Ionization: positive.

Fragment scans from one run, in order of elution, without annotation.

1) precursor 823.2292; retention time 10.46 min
- S 33-100%: 823.2265
- M 8-33%: 821.5793
- W 0-8%: 115.0764 213.0403 282.1874 315.8752 328.1996 335.2316 512.9731 518.3616 594.3616 671.4764 693.1443 759.8386 765.2795 779.8862 819.0285 819.5698 820.0657 820.4614 820.6295 821.4412

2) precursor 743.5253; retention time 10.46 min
- S 33-100%: 740.1573 740.5090 740.8483 741.1823
- M 8-33%: 305.8725 325.2148 447.3235 496.3347 563.3812 583.4076 603.3922 621.3959 680.4734 706.9814 725.4880 737.5060 740.2015 740.2592 740.3556 740.5847 741.4988 741.8386

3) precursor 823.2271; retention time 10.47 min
- S 33-100%: 823.2269
- W 0-8%: 99.0783 115.0696 117.0900 118.0940 157.1199 175.1380 337.1094 352.2226 364.2705 425.9765 504.8152 759.8485 760.1783 764.1572 769.1990 774.5363 786.0294 819.2075 820.0885 821.2522 821.5726

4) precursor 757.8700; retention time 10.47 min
- S 33-100%: 175.1312 215.1536 302.2091 383.2594 438.2768 438.8002 467.8133 622.4267 665.4482 737.5030 738.5112 754.1732 754.5113 754.8500 755.1813 755.5286 755.8465 756.0454
- M 8-33%: 371.2471 605.3960 613.4079 725.5163

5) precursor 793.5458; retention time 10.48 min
- S 33-100%: 789.5363 793.5399
- M 8-33%: 117.0913 735.1693 774.5002 777.5133 782.4622 789.5968 789.8647 790.0677 790.2043 790.5385
- W 0-8%: 307.6971 612.4153 642.7666 661.1729 724.0063 735.5056 740.1619 789.1879 791.5507 791.9283

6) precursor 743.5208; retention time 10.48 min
- S 33-100%: 438.2946 603.4106 739.9858 740.1628 740.4951 740.8338 741.8486 743.5231
- M 8-33%: 117.0912 157.1182 166.1256 447.3086 496.3147 506.3471 563.3740 691.9670 738.5065 739.8129 740.7552 741.5402

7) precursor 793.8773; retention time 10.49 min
- S 33-100%: 793.8743
- M 8-33%: 774.2043 774.8696 789.8677 790.2094 792.2164
- W 0-8%: 157.1213 263.1726 264.1819 409.2807 421.9673 568.8680 677.4368 685.4402 744.1664 745.1746 774.5245 789.5490 790.0452 790.8369 791.5428 791.8776

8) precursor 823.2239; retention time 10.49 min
- S 33-100%: 823.2260
- M 8-33%: 821.2446 821.5750
- W 0-8%: 146.0837 175.1333 217.1051 248.8256 562.3741 639.4640 759.8560 764.4128 774.8680 782.7969 789.0356 798.2023 798.9385 818.8864 819.2314 819.5939 819.7733 820.5496 821.0576

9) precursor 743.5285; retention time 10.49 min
- S 33-100%: 117.0930 166.1301 233.1691 740.1754 740.2460 740.5074
- M 8-33%: 294.2130 325.2205 349.2650 437.2744 438.2983 467.8148 612.9149 679.4555 680.4557 719.4902 725.8217 728.2894 740.0053 740.8458 741.1729 741.5111

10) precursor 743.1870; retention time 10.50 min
- S 33-100%: 286.8573 739.2620 739.5190 740.1821 740.5045 740.8375 743.1905
- M 8-33%: 99.0794 267.1788 325.2218 389.2599 438.2842 467.3034 719.9979 726.1776 737.5095 738.5159 739.9961 740.2426 740.7425 741.1602 741.5187

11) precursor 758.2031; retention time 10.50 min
- S 33-100%: 754.5140 754.8414 755.5621 758.2074
- M 8-33%: 281.8552 288.0303 340.2263 351.2265 380.2545 430.8227 491.3185 505.3414 518.3453 635.9215 713.9423 723.4938 754.1700 754.7439 755.3712 755.5135 755.8455
